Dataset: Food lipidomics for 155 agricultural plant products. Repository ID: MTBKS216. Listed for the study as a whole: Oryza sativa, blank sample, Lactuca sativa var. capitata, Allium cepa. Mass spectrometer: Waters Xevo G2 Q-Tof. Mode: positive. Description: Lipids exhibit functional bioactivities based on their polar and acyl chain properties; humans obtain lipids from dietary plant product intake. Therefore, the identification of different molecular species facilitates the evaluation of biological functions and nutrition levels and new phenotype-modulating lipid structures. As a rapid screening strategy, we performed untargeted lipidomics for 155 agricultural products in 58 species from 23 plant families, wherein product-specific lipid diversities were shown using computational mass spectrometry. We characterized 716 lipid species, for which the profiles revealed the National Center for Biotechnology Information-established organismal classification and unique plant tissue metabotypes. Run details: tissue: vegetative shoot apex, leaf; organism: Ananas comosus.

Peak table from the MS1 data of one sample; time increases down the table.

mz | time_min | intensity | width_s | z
898.7260 | 5.73 | 4.2e2 | 3 | -
391.2878 | 5.74 | 1.5e3 | 10 | -
782.5579 | 5.74 | 1.2e3 | 12 | -
995.7672 | 5.74 | 9.8e2 | 6 | 1
943.7359 | 5.74 | 9.2e2 | 5 | -
171.1516 | 5.74 | 6.5e2 | 18 | -
686.6009 | 5.74 | 5.0e2 | 3 | -
862.6147 | 5.74 | 4.6e2 | 6 | -
758.5632 | 5.75 | 2.2e3 | 22 | -
1087.7899 | 5.75 | 1.9e3 | 4 | 2
782.6448 | 5.75 | 5.5e2 | 5 | -
1065.7793 | 5.77 | 2.1e3 | 11 | 2
1022.7883 | 5.77 | 1.2e3 | 9 | -
715.5162 | 5.77 | 8.3e2 | 5 | -
920.1725 | 5.80 | 2.1e3 | 9 | 2
919.6750 | 5.80 | 1.9e3 | 9 | 2
828.5949 | 5.80 | 1.3e3 | 9 | -
149.9328 | 5.80 | 1.2e3 | 15 | -
828.9240 | 5.80 | 9.4e2 | 5 | -
945.6225 | 5.80 | 8.1e2 | 6 | -
618.5443 | 5.80 | 5.3e2 | 6 | -
702.8480 | 5.82 | 1.4e3 | 8 | -
759.5603 | 5.82 | 1.1e3 | 8 | -
897.6716 | 5.85 | 1.7e3 | 9 | 2
814.2619 | 5.85 | 1.2e3 | 8 | -
783.5636 | 5.85 | 6.9e2 | 17 | -
1067.7788 | 5.85 | 3.7e2 | 12 | -
831.6870 | 5.88 | 1.4e3 | 6 | -
1194.8534 | 5.88 | 1.3e3 | 12 | -
872.5797 | 5.88 | 7.0e2 | 9 | -
715.5056 | 5.88 | 5.4e2 | 14 | -
697.4807 | 5.88 | 5.0e2 | 19 | -
1029.8355 | 5.88 | 3.9e2 | 7 | -
128.1106 | 5.88 | 3.9e2 | 12 | -
799.5817 | 5.91 | 2.2e3 | 6 | 3
537.5581 | 5.91 | 2.2e3 | 6 | -
507.5143 | 5.91 | 2.2e3 | 7 | 1
875.6519 | 5.91 | 2.1e3 | 20 | -
687.1778 | 5.91 | 2.1e3 | 10 | 3
802.6358 | 5.91 | 1.8e3 | 8 | 1
672.4943 | 5.91 | 1.5e3 | 10 | -
688.1725 | 5.91 | 7.1e2 | 11 | 3
785.2352 | 5.93 | 2.1e3 | 6 | -
839.6603 | 5.93 | 2.1e3 | 6 | -
785.5877 | 5.93 | 1.8e3 | 11 | -
1194.8694 | 5.93 | 1.7e3 | 16 | -
730.6829 | 5.93 | 1.2e3 | 5 | -
901.5485 | 5.93 | 1.1e3 | 7 | 1
551.4123 | 5.93 | 1.1e3 | 7 | -
712.6760 | 5.93 | 7.4e2 | 10 | -
577.5213 | 5.93 | 6.5e2 | 11 | -
552.4431 | 5.93 | 5.5e2 | 10 | -
1195.8439 | 5.96 | 1.2e3 | 16 | -
549.5579 | 5.96 | 1.2e3 | 8 | -
889.5124 | 5.96 | 1.2e3 | 5 | 1
876.1533 | 5.96 | 1.1e3 | 7 | -
826.6652 | 5.96 | 8.4e2 | 7 | -
743.6462 | 5.96 | 7.8e2 | 12 | -
896.7072 | 5.96 | 7.6e2 | 6 | -
546.4958 | 5.96 | 5.4e2 | 7 | -
869.6808 | 5.96 | 4.5e2 | 15 | -
397.3821 | 5.98 | 2.2e3 | 6 | -
861.6591 | 5.98 | 2.0e3 | 6 | -
698.6016 | 5.98 | 1.5e3 | 14 | -
1023.7729 | 5.98 | 9.7e2 | 14 | -
719.5448 | 5.98 | 5.4e2 | 21 | -
841.6945 | 5.98 | 5.1e2 | 7 | -
980.7628 | 5.99 | 2.1e3 | 9 | -
769.8939 | 5.99 | 2.0e3 | 8 | 3
770.8996 | 5.99 | 1.4e3 | 8 | -
998.7998 | 5.99 | 6.4e2 | 6 | -
854.1424 | 5.99 | 6.0e2 | 4 | -
771.2333 | 5.99 | 5.6e2 | 9 | -
657.8274 | 5.99 | 5.5e2 | 4 | -
755.8841 | 6.00 | 1.5e3 | 11 | 3
383.3664 | 6.00 | 1.5e3 | 12 | -
679.5847 | 6.00 | 1.4e3 | 7 | -
913.7249 | 6.00 | 8.0e2 | 5 | -
169.1336 | 6.00 | 6.8e2 | 20 | -
1146.3263 | 6.00 | 6.2e2 | 9 | -
860.7198 | 6.00 | 5.6e2 | 11 | -
1124.3147 | 6.00 | 5.5e2 | 10 | -
915.5447 | 6.00 | 4.3e2 | 12 | -
824.6811 | 6.03 | 2.2e3 | 8 | -
831.6966 | 6.03 | 1.7e3 | 8 | -
796.6505 | 6.03 | 8.0e2 | 16 | -
997.7814 | 6.03 | 6.5e2 | 12 | -
868.6771 | 6.03 | 6.5e2 | 16 | -
1006.7808 | 6.06 | 2.0e3 | 7 | 1
1023.8030 | 6.06 | 1.5e3 | 7 | -
888.6650 | 6.06 | 1.2e3 | 18 | 1
1123.8270 | 6.06 | 7.2e2 | 7 | -
741.2144 | 6.08 | 1.7e3 | 11 | -
1101.8057 | 6.08 | 1.1e3 | 12 | -
875.1136 | 6.08 | 4.9e2 | 12 | -
740.5555 | 6.11 | 1.8e3 | 11 | 3
894.5639 | 6.11 | 1.2e3 | 9 | -
893.5425 | 6.11 | 7.9e2 | 10 | -
741.5456 | 6.11 | 7.2e2 | 7 | -
816.6437 | 6.15 | 2.2e3 | 12 | -
